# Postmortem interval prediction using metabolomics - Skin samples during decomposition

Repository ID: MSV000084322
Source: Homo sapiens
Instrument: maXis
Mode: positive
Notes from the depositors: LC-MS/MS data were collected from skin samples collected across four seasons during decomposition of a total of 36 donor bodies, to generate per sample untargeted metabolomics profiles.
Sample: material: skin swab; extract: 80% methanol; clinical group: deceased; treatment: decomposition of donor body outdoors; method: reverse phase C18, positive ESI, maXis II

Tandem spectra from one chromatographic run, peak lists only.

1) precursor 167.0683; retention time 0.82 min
84.9562|8
124.0710|9
162.0116|6
163.0312|6
167.0656|100

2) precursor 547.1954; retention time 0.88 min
149.0592|5
216.1270|5
233.0573|9
233.0810|20
272.8103|3
314.1387|4
319.2260|5
323.0488|3
331.1919|4
337.0046|8
337.1071|100
338.0314|3
338.0613|9
338.1019|23
339.1089|10
340.4212|3
365.1399|8
375.1393|6
399.1186|3
413.2844|4
508.1556|4

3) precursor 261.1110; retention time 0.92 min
80.0373|89
105.0670|75
131.0850|75
135.1026|63
187.0687|100
215.0469|95
218.9924|61
229.0538|66
245.0045|55

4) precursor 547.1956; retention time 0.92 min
105.0316|4
114.9672|3
233.0793|19
234.0803|4
235.0776|4
319.0217|4
336.9689|4
337.1056|100
338.0886|8
338.1187|20
359.1318|3
388.0427|3
417.2347|3

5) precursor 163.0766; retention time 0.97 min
105.0344|46
105.1432|7
127.0793|39
163.0794|100

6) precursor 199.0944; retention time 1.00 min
83.0403|10
105.0293|20
149.0465|5
171.1115|18
174.9785|17
176.0079|6
177.9805|12
183.0716|13
199.0941|100

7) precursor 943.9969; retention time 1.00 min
157.0811|8
226.1133|5
233.0865|7
239.0916|5
241.0938|4
303.0503|7
341.8936|1
365.0431|10
435.1480|2
454.9179|7
545.1866|2
546.1580|5
546.9586|5
582.9116|7
591.0771|2
694.1221|8
733.0140|5
765.0534|5
808.7485|5
850.1921|2
893.7227|5
902.9281|6
924.4276|4
929.5363|2
938.6222|2
943.9897|100

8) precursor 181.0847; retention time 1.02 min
113.9649|75
141.9497|58
157.9760|100
159.9710|72
163.1350|88

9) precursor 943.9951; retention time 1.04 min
299.1451|5
323.1276|10
324.8739|6
369.0247|4
381.0133|6
409.0317|7
433.0729|7
457.0149|9
559.5568|8
563.4380|4
568.0809|8
585.2751|4
592.4128|3
593.3720|5
601.9171|4
634.1934|3
638.7582|7
639.1103|5
657.0093|5
661.0942|11
719.5607|9
733.9426|6
901.9698|7
921.9669|6
941.0120|13
943.9919|100

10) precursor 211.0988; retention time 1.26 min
81.0690|10
99.0433|10
100.9739|7
105.0323|32
106.0366|6
121.0505|15
148.9859|9
149.0217|9
149.0594|100
150.0666|24
151.0783|6
163.0767|13
165.1717|5
167.0362|8
189.0447|5
193.0418|8
203.0649|6
205.0332|8
211.0955|28

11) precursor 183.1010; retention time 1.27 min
137.1017|5
159.9710|31
160.9715|8
163.0286|7
177.9793|12
183.0987|100

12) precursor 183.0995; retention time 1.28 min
97.9603|3
125.0429|5
139.1123|2
141.9584|1
141.9695|2
149.0230|2
155.1098|1
155.9707|2
159.9685|6
164.0706|3
165.0794|2
167.0878|1
176.9840|2
177.9810|2
183.0991|100

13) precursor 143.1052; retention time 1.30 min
107.0847|78
125.0979|100
131.9737|29

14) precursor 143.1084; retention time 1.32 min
97.0937|9
107.0899|13
125.0959|33
126.0830|5
126.1018|6
143.1088|100

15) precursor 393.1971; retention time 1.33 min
150.9776|12
182.0888|6
183.1004|24
195.1297|8
209.0769|10
233.0361|6
233.0798|100
234.0592|8
234.0790|15
235.0694|19
253.0494|7
311.1589|8
323.2512|4
333.1387|4
339.2253|7
352.1801|7
388.0539|8
391.0145|8
391.2822|11

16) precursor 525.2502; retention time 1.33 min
208.1094|7
212.9509|7
243.1016|9
261.0768|9
261.1057|6
295.0266|8
317.2025|6
331.2122|7
337.0687|17
337.1033|23
338.1048|7
357.1597|6
363.2002|4
365.0890|20
365.1371|100
365.2262|3
365.2513|3
366.1127|19
366.1404|24
367.1467|10
383.0410|7
392.1082|8
454.9274|10
477.0388|10
481.0362|4
487.1628|6

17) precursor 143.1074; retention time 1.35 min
97.1037|11
107.0900|11
108.0913|8
108.9263|7
125.0923|43
126.1079|8
143.1089|100

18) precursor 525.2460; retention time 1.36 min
230.0829|5
243.1039|9
273.0693|5
282.9598|4
326.1272|7
337.1103|11
338.1098|9
340.0583|5
360.1009|5
365.0768|6
365.1337|100
366.1406|31
367.1495|6
368.1581|4
385.0914|4
396.0835|4
411.1231|4
480.3575|6
482.2998|6

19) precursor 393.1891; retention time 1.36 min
133.0868|7
149.0596|8
183.0904|7
203.0345|6
217.0728|9
233.0372|15
233.0826|100
234.0859|12
235.0338|9
235.0557|7
235.0903|4
327.1522|5
330.1832|5
337.0790|12
359.1522|4
360.8858|7
365.2227|6
373.1585|7

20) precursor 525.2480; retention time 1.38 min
197.0077|3
226.9739|4
247.9006|5
248.1019|4
261.1104|4
272.1124|4
325.0773|4
337.0609|9
337.0892|10
338.1179|4
359.1061|5
365.0481|12
365.1345|100
366.0480|6
366.1397|23
367.0525|5
367.1158|3
367.2056|6
376.0971|3
381.0325|4
453.1990|3
469.1758|6
477.2848|5
481.0635|4
481.2780|5
482.3225|5

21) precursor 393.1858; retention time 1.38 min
149.0277|15
166.9996|13
183.0982|19
184.1031|7
217.0688|30
232.9593|12
233.0374|17
233.0784|100
234.0892|52
235.0493|12
236.0750|11
247.0157|14
252.9718|3
255.2239|4
271.1184|9
327.1531|10
332.9487|4
337.0680|13
371.2009|11
374.0886|14

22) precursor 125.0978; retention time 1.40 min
107.0818|14
125.0996|100

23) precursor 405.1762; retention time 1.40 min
105.0377|16
181.0018|11
181.0512|20
199.0648|22
217.0756|66
228.0712|10
233.0827|17
235.0784|23
243.1287|13
245.0152|12
245.0676|100
246.0736|18
247.0912|17
255.9394|14
263.0808|65
265.0944|12
303.0837|14
304.3298|4
339.2356|11
341.1434|23
341.1723|15
345.0129|9
359.1906|35
372.1150|7
383.0204|9

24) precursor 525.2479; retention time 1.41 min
121.0268|5
137.0640|4
183.0859|4
217.0758|5
299.0208|4
321.2142|4
337.0959|12
338.0863|6
339.1185|4
339.2197|3
365.0278|4
365.0687|6
365.1389|100
366.0520|3
366.1054|4
366.1437|31
367.1228|6
368.1167|4
371.1221|5
461.0013|4
511.1656|4

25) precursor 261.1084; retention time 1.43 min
102.1192|60
143.1040|100
181.0322|18
199.0560|35
207.1238|18
215.0248|34
216.0117|34
217.0685|56
229.0805|52
230.0723|38
242.1594|24
243.1077|37

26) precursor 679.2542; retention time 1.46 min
137.0202|4
245.8272|6
275.1538|5
309.0516|4
322.9901|4
336.9777|3
337.1099|72
338.1006|11
361.7140|3
364.9322|3
365.1329|100
366.1198|15
366.1417|23
367.1074|4
367.1327|10
417.0092|4
471.0051|5
475.1095|4
517.0512|3

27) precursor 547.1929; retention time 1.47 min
233.0840|8
261.1194|7
285.0964|5
337.1022|100
338.1004|28
338.1326|13
340.0947|5
365.1255|4
367.1205|3
384.1539|3
385.0984|7
387.0801|3
387.1331|5
399.2091|4
404.9523|5
407.0653|4
407.2092|3
457.0985|3
507.1687|3

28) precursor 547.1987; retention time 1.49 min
166.9225|5
233.0669|16
235.0616|3
236.0868|4
247.0804|5
248.9122|4
267.0595|5
337.0549|16
337.1036|100
338.0390|4
338.0966|18
339.1194|5
371.0190|4

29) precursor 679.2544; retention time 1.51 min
337.0230|3
337.1054|63
338.1081|22
363.1138|3
365.1361|100
366.1072|10
366.1407|34
367.1344|8

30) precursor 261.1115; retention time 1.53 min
97.0265|13
99.0465|13
213.0487|16
242.0388|3
242.0953|17
243.0237|15
244.0068|6
247.0886|6
261.1075|100

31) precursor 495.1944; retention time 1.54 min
143.1017|3
195.0054|4
245.0563|3
279.0880|3
297.0618|3
335.1953|5
337.0277|11
337.1021|100
338.0253|6
338.1104|13
352.1823|4
370.2014|5

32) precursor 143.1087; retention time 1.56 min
85.0670|20
107.0830|17
125.1003|28
126.0833|18
126.9441|16
143.1060|100

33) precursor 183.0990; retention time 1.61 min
93.0780|4
97.0636|1
112.9518|2
139.0775|1
141.9581|2
142.9240|3
159.9771|3
160.9688|3
165.0898|2
178.9700|3
183.0972|100

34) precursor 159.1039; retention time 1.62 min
85.0305|13
95.0906|14
97.0590|11
97.0715|14
113.0792|18
123.0877|15
124.9981|12
141.0872|100
141.9535|16
142.0933|10
153.9628|11
159.1008|17

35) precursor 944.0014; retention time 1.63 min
246.9185|37
250.8859|60
315.0621|75
413.0890|53
416.9481|53
549.6224|35
613.0761|100
620.0739|40
677.8268|49
693.0982|40
770.2236|28
790.0209|53

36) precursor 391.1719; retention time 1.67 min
149.0299|7
181.0438|8
182.0788|10
193.0430|7
232.1523|5
233.0241|7
233.0765|100
233.8898|3
234.0805|22
246.0689|5
250.0459|5
262.1055|8
271.0658|7
299.0342|5
312.0366|11
337.1259|7
366.2380|7
370.1914|9
372.0781|5
389.0923|8
389.1783|10
389.2290|8

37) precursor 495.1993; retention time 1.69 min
237.0076|5
252.9991|7
261.0452|9
264.9004|5
297.0379|7
309.1655|8
317.9896|6
336.9437|5
337.0386|6
337.1061|100
338.0094|10
338.1109|28
339.1335|7
446.0839|4

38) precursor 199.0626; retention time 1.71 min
87.0747|34
97.0979|21
123.0285|13
123.0462|52
140.0486|52
155.0664|100
157.9945|7
158.9309|8
166.0321|27
167.0301|12
169.0124|7
173.0552|18
173.0760|39
181.0496|14
181.0744|22
183.0974|26

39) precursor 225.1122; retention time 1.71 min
99.0829|11
105.0744|9
165.0609|7
165.1542|8
225.1084|100

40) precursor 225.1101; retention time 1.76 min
111.0380|8
139.0726|11
181.0537|5
185.0493|5
189.1111|8
207.0637|7
221.0263|10
225.1096|100

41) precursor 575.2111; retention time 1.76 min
150.0647|5
159.0311|6
163.0559|5
210.9818|6
233.0703|13
235.0465|5
247.0995|8
261.1041|27
262.1207|11
263.0481|9
263.1287|5
271.0653|5
296.8621|5
335.0031|8
337.1075|61
338.1060|12
340.2368|7
348.0867|5
365.0707|12
365.1328|100
366.1452|14
367.1602|4
383.0897|7
400.0982|10
405.0658|5
505.1788|6
542.8388|3
559.2733|5

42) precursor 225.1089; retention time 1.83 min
105.0264|2
139.0807|9
207.1082|7
208.1348|2
209.1502|3
213.0533|8
220.0433|5
225.1123|100

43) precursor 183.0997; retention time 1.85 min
123.0083|8
123.0819|12
125.0647|6
127.0489|5
138.1036|10
139.1037|9
139.8161|7
155.0944|6
159.9711|6
165.0595|8
165.0914|11
166.0621|4
167.1096|7
177.9796|5
183.0981|100

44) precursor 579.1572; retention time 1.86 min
127.0452|30
139.0352|22
165.0582|22
180.9456|27
233.0468|35
233.0861|27
247.0430|39
261.1056|29
267.1254|35
271.0677|24
275.0551|22
287.0580|47
289.0795|70
291.0710|36
291.0865|34
302.0776|24
337.0730|47
337.1026|100
338.0421|31
338.1114|24
365.1223|33
366.1265|34
383.1210|29
409.0845|74
421.0927|29
427.0423|29
427.0963|45
434.1213|22

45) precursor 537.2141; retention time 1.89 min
223.0803|7
224.7511|4
225.1039|11
226.1149|3
231.0532|4
275.1090|4
297.0187|4
299.0546|4
303.0957|8
309.0983|3
321.2461|3
337.1038|100
338.1087|22
339.1123|6
340.9199|4
365.1219|6
365.1498|3
366.1118|3
366.1353|3
518.1714|4
535.1234|9
535.1945|27

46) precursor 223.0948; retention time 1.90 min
97.0636|23
179.0113|76
179.0445|50
179.1016|100
214.0821|83

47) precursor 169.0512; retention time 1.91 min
83.0516|17
109.0325|35
141.0526|43
169.0473|100

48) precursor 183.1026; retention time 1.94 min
85.0614|3
87.0326|4
93.0626|3
95.0850|4
97.9709|4
99.0473|6
107.0822|2
110.0697|4
113.0440|2
115.9873|4
123.0739|5
125.0694|4
137.0818|2
137.1005|9
148.0798|5
155.1022|5
156.0861|4
159.9453|4
159.9700|4
164.9759|5
165.0446|4
165.0888|37
166.1004|11
167.0574|3
167.1085|4
167.1367|3
183.1043|100

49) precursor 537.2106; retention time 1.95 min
225.1045|12
337.0147|4
337.1054|100
338.1061|15

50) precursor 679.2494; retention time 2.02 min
243.1007|3
258.1318|3
289.0687|3
293.0464|3
337.0385|4
337.1078|69
338.1072|12
365.0151|4
365.0723|13
365.1345|100
366.1521|18
367.1472|4

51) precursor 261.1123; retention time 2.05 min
103.0436|5
125.0589|12
155.0634|8
169.0871|7
171.1103|6
181.0523|6
206.2377|3
222.0721|5
225.1740|2
227.1282|5
232.1017|7
245.0757|5
261.1114|100
